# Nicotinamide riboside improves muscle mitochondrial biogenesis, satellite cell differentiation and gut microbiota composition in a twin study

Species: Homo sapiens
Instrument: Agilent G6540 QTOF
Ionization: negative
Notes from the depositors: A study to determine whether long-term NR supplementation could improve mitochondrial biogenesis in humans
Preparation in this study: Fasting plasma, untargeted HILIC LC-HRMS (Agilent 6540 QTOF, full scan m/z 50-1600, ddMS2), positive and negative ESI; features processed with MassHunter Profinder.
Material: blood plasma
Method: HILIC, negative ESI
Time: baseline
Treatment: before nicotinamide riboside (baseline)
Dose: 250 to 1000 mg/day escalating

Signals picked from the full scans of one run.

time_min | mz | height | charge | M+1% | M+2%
2.65 | 808.998 | 9.4e2 | - | - | -
2.65 | 306.995 | 9.0e2 | - | - | -
2.65 | 512.995 | 8.9e2 | - | - | -
2.65 | 546.998 | 8.6e2 | - | - | -
2.65 | 312.991 | 8.3e2 | - | - | -
2.66 | 262.990 | 9.3e2 | - | - | -
2.67 | 422.999 | 1.1e3 | - | - | -
2.67 | 420.999 | 9.9e2 | - | - | -
2.67 | 720.996 | 9.6e2 | - | - | -
2.67 | 759.000 | 9.3e2 | - | - | -
2.67 | 274.994 | 9.0e2 | - | - | -
2.67 | 430.988 | 8.6e2 | - | - | -
2.67 | 348.995 | 8.6e2 | - | - | -
2.67 | 518.992 | 8.3e2 | - | - | -
2.67 | 697.004 | 7.9e2 | - | - | -
2.68 | 669.004 | 9.1e2 | - | - | -
2.68 | 428.997 | 8.5e2 | - | - | -
2.68 | 481.000 | 7.8e2 | - | - | -
2.69 | 318.986 | 1.2e3 | - | - | -
2.69 | 418.991 | 9.7e2 | - | - | -
2.69 | 298.994 | 9.6e2 | - | - | -
2.69 | 532.991 | 9.5e2 | - | - | -
2.69 | 412.986 | 9.2e2 | - | - | -
2.70 | 530.995 | 1.0e3 | - | - | -
2.70 | 364.995 | 8.9e2 | - | - | -
2.70 | 596.999 | 8.8e2 | - | - | -
2.70 | 446.994 | 8.1e2 | - | - | -
2.70 | 537.001 | 7.8e2 | - | - | -
2.71 | 504.998 | 1.2e3 | - | - | -
2.71 | 516.996 | 9.2e2 | - | - | -
2.71 | 559.000 | 8.6e2 | - | - | -
2.71 | 259.002 | 8.5e2 | - | - | -
2.71 | 939.016 | 8.3e2 | - | - | -
2.71 | 555.001 | 8.2e2 | - | - | -
2.71 | 616.993 | 7.9e2 | - | - | -
2.72 | 582.997 | 1.2e3 | - | - | -
2.72 | 622.995 | 9.7e2 | - | - | -
2.72 | 760.999 | 9.2e2 | - | - | -
2.72 | 747.007 | 8.5e2 | - | - | -
2.73 | 605.000 | 1.1e3 | - | - | -
2.73 | 548.999 | 9.4e2 | - | - | -
2.73 | 694.999 | 8.7e2 | - | - | -
2.73 | 558.991 | 8.4e2 | - | - | -
2.74 | 226.995 | 9.6e2 | - | - | -
2.74 | 542.996 | 8.8e2 | - | - | -
2.74 | 394.986 | 8.4e2 | - | - | -
2.74 | 540.999 | 8.3e2 | - | - | -
2.75 | 382.999 | 1.1e3 | - | - | -
2.75 | 584.999 | 9.9e2 | - | - | -
2.75 | 488.997 | 8.5e2 | - | - | -
2.75 | 633.000 | 8.5e2 | - | - | -
2.75 | 428.993 | 8.4e2 | - | - | -
2.75 | 338.999 | 8.2e2 | - | - | -
2.76 | 388.997 | 1.0e3 | - | - | -
2.76 | 438.998 | 9.6e2 | - | - | -
2.76 | 340.999 | 9.1e2 | - | - | -
2.76 | 712.995 | 8.2e2 | - | - | -
2.76 | 448.995 | 8.0e2 | - | - | -
2.77 | 502.991 | 1.0e3 | - | - | -
2.77 | 511.002 | 9.0e2 | - | - | -
2.77 | 436.989 | 8.8e2 | - | - | -
2.77 | 787.001 | 8.4e2 | - | - | -
2.77 | 328.994 | 7.9e2 | - | - | -
2.78 | 646.990 | 9.6e2 | - | - | -
2.78 | 527.000 | 9.4e2 | - | - | -
2.78 | 460.996 | 9.1e2 | - | - | -
2.78 | 306.999 | 8.8e2 | - | - | -
2.78 | 1033.992 | 8.2e2 | - | - | -
2.78 | 366.988 | 7.8e2 | - | - | -
2.79 | 561.000 | 9.5e2 | - | - | -
2.79 | 687.004 | 9.5e2 | - | - | -
2.79 | 702.998 | 8.6e2 | - | - | -
2.79 | 412.992 | 8.6e2 | - | - | -
2.79 | 454.994 | 8.6e2 | - | - | -
2.79 | 654.996 | 8.6e2 | - | - | -
2.79 | 474.998 | 8.3e2 | - | - | -
2.80 | 563.001 | 9.5e2 | - | - | -
2.80 | 744.999 | 9.5e2 | - | - | -
2.80 | 346.995 | 9.4e2 | - | - | -
2.80 | 426.988 | 9.1e2 | - | - | -
2.80 | 379.001 | 9.0e2 | - | - | -
2.81 | 348.991 | 8.2e2 | - | - | -
2.82 | 450.992 | 1.0e3 | - | - | -
2.82 | 473.000 | 9.9e2 | - | - | -
2.82 | 500.989 | 9.8e2 | - | - | -
2.82 | 552.999 | 8.8e2 | - | - | -
2.82 | 226.993 | 8.6e2 | - | - | -
2.82 | 664.999 | 8.1e2 | - | - | -
2.82 | 709.004 | 8.0e2 | - | - | -
2.82 | 630.999 | 7.8e2 | - | - | -
2.83 | 456.989 | 9.7e2 | - | - | -
2.83 | 555.002 | 9.4e2 | - | - | -
2.83 | 646.999 | 9.0e2 | - | - | -
2.83 | 779.001 | 8.9e2 | - | - | -
2.83 | 410.994 | 8.8e2 | - | - | -
2.83 | 540.998 | 8.5e2 | - | - | -
2.83 | 370.991 | 8.4e2 | - | - | -
2.83 | 292.987 | 8.3e2 | - | - | -
2.83 | 768.999 | 8.3e2 | - | - | -
2.83 | 286.991 | 8.1e2 | - | - | -
2.83 | 707.011 | 7.8e2 | - | - | -
2.84 | 683.004 | 1.0e3 | - | - | -
2.84 | 667.002 | 9.9e2 | - | - | -
2.84 | 539.000 | 9.2e2 | - | - | -
2.85 | 354.989 | 1.1e3 | - | - | -
2.85 | 528.996 | 9.8e2 | - | - | -
2.85 | 522.999 | 9.7e2 | - | - | -
2.85 | 613.004 | 8.3e2 | - | - | -
2.85 | 640.997 | 8.0e2 | - | - | -
2.85 | 877.013 | 7.9e2 | - | - | -
2.86 | 666.996 | 8.7e2 | - | - | -
2.86 | 510.998 | 8.6e2 | - | - | -
2.86 | 382.994 | 7.8e2 | - | - | -
2.87 | 248.962 | 1.1e3 | - | - | -
2.87 | 406.995 | 1.1e3 | - | - | -
2.87 | 502.999 | 1.1e3 | - | - | -
2.87 | 504.995 | 1.0e3 | - | - | -
2.87 | 462.997 | 9.7e2 | - | - | -
2.87 | 466.994 | 8.4e2 | - | - | -
2.87 | 651.004 | 8.4e2 | - | - | -
2.87 | 975.005 | 8.1e2 | - | - | -
2.88 | 518.999 | 1.0e3 | - | - | -
2.88 | 392.990 | 9.7e2 | - | - | -
2.88 | 751.009 | 8.8e2 | - | - | -
2.88 | 645.001 | 8.1e2 | - | - | -
2.88 | 636.998 | 7.8e2 | - | - | -
2.89 | 486.993 | 1.1e3 | - | - | -
2.89 | 250.993 | 1.1e3 | - | - | -
2.89 | 572.997 | 1.0e3 | - | - | -
2.89 | 468.993 | 9.5e2 | - | - | -
2.89 | 414.997 | 9.2e2 | - | - | -
2.89 | 618.999 | 9.2e2 | - | - | -
2.89 | 262.994 | 8.2e2 | - | - | -
2.89 | 412.997 | 8.1e2 | - | - | -
2.89 | 672.995 | 7.9e2 | - | - | -
2.90 | 464.998 | 1.1e3 | - | - | -
2.90 | 258.998 | 8.9e2 | - | - | -
2.90 | 626.993 | 8.3e2 | - | - | -
2.91 | 426.991 | 1.1e3 | - | - | -
2.91 | 719.005 | 8.6e2 | - | - | -
2.92 | 632.992 | 8.5e2 | - | - | -
2.92 | 624.998 | 8.2e2 | - | - | -
2.92 | 330.993 | 8.1e2 | - | - | -
2.92 | 402.999 | 7.9e2 | - | - | -
2.93 | 581.000 | 1.1e3 | - | - | -
2.93 | 663.004 | 9.6e2 | - | - | -
2.93 | 291.008 | 9.0e2 | - | - | -
2.93 | 438.991 | 8.9e2 | - | - | -
2.93 | 434.995 | 8.4e2 | - | - | -
2.94 | 350.991 | 1.2e3 | - | - | -
2.94 | 368.984 | 1.0e3 | - | - | -
2.94 | 586.996 | 9.4e2 | - | - | -
2.94 | 514.992 | 9.2e2 | - | - | -
2.94 | 344.992 | 9.0e2 | - | - | -
2.94 | 526.998 | 8.9e2 | - | - | -
2.94 | 316.987 | 8.0e2 | - | - | -
2.94 | 686.998 | 8.0e2 | - | - | -
2.95 | 452.992 | 1.2e3 | - | - | -
2.95 | 396.992 | 1.0e3 | - | - | -
2.95 | 454.992 | 1.0e3 | - | - | -
2.95 | 456.994 | 9.9e2 | - | - | -
2.95 | 338.998 | 9.7e2 | - | - | -
2.95 | 306.996 | 9.1e2 | - | - | -
2.95 | 717.005 | 8.4e2 | - | - | -
2.95 | 631.003 | 8.2e2 | - | - | -
2.95 | 384.991 | 8.1e2 | - | - | -
2.96 | 530.997 | 1.1e3 | - | - | -
2.96 | 679.001 | 9.7e2 | - | - | -
2.96 | 362.992 | 9.2e2 | - | - | -
2.96 | 674.999 | 9.0e2 | - | - | -
2.96 | 638.996 | 8.6e2 | - | - | -
2.96 | 750.996 | 7.9e2 | - | - | -
2.97 | 536.997 | 1.2e3 | - | - | -
2.97 | 558.998 | 9.6e2 | - | - | -
2.97 | 256.987 | 9.5e2 | - | - | -
2.97 | 478.991 | 8.5e2 | - | - | -
2.97 | 629.000 | 8.5e2 | - | - | -
2.97 | 841.011 | 8.2e2 | - | - | -
2.98 | 424.992 | 9.7e2 | - | - | -
2.98 | 449.001 | 8.6e2 | - | - | -
2.98 | 372.996 | 8.2e2 | - | - | -
2.99 | 578.998 | 9.3e2 | - | - | -
2.99 | 506.996 | 9.0e2 | - | - | -
2.99 | 590.996 | 8.7e2 | - | - | -
2.99 | 552.992 | 8.7e2 | - | - | -
2.99 | 677.012 | 8.0e2 | - | - | -
3.00 | 226.995 | 1.2e3 | - | - | -
3.00 | 302.989 | 9.8e2 | - | - | -
3.00 | 446.998 | 9.1e2 | - | - | -
3.00 | 332.997 | 8.9e2 | - | - | -
3.00 | 444.994 | 8.8e2 | - | - | -
3.00 | 430.996 | 8.6e2 | - | - | -
3.00 | 438.997 | 8.4e2 | - | - | -
3.00 | 316.993 | 8.1e2 | - | - | -
3.01 | 356.992 | 1.1e3 | - | - | -
3.01 | 494.990 | 9.5e2 | - | - | -
3.01 | 118.993 | 9.2e2 | - | - | -
3.01 | 538.998 | 8.8e2 | - | - | -
3.01 | 418.990 | 8.6e2 | - | - | -
3.01 | 476.997 | 8.2e2 | - | - | -
